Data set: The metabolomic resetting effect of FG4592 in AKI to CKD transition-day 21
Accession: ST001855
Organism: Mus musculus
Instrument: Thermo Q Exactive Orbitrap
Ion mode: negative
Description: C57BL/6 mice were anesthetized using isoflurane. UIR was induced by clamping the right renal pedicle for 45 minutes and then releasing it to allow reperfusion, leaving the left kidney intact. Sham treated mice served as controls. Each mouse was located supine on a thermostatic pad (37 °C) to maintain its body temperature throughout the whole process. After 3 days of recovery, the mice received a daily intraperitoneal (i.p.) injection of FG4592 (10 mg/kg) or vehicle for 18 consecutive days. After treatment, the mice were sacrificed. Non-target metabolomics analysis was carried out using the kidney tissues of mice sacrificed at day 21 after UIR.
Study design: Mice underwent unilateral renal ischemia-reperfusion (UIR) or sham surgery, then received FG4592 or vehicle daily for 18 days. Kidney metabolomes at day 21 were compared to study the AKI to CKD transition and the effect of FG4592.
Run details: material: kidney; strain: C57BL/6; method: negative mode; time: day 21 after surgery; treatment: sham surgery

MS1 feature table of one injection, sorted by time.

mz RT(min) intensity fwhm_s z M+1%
129.054 5.73 8.5e5 8 1 7
296.100 5.73 1.8e5 9 - -
204.981 5.73 9.9e4 7 - -
580.614 5.73 5.1e4 4 - -
353.172 5.74 2.7e5 5 1 19
326.125 5.74 2.0e5 6 1 19
582.192 5.74 1.4e5 8 1 28
293.151 5.74 8.2e4 5 - -
576.108 5.74 4.6e4 3 - -
136.862 5.74 3.1e4 14 - -
143.914 5.75 3.9e5 22 - -
325.045 5.75 2.1e5 6 - -
277.060 5.76 9.0e5 5 1 11
287.089 5.76 7.4e5 6 1 10
241.083 5.76 6.8e5 6 1 10
116.070 5.76 4.5e5 18 - -
87.007 5.76 4.2e5 13 - -
304.079 5.76 2.5e5 6 1 11
134.060 5.76 2.0e5 3 - -
190.050 5.76 1.0e5 7 - -
327.042 5.76 7.7e4 6 - -
176.057 5.76 5.6e4 15 - -
134.893 5.77 5.6e5 4 - -
208.065 5.77 6.0e4 5 - -
219.077 5.77 5.9e4 9 - -
420.142 5.77 4.9e4 3 - -
200.038 5.77 4.0e4 5 - -
101.023 5.79 8.1e5 7 - -
116.927 5.79 7.3e5 11 - -
82.953 5.79 2.1e5 13 - -
277.976 5.79 1.8e5 6 - -
377.109 5.79 6.6e4 6 - -
292.032 5.79 3.3e4 4 - -
265.120 5.79 3.1e4 8 - -
180.054 5.79 3.1e4 6 - -
541.173 5.81 9.0e5 5 1 26
445.148 5.81 5.6e5 5 1 22
350.051 5.81 4.3e5 7 - -
366.015 5.81 4.1e5 7 1 19
349.012 5.81 3.2e5 7 1 22
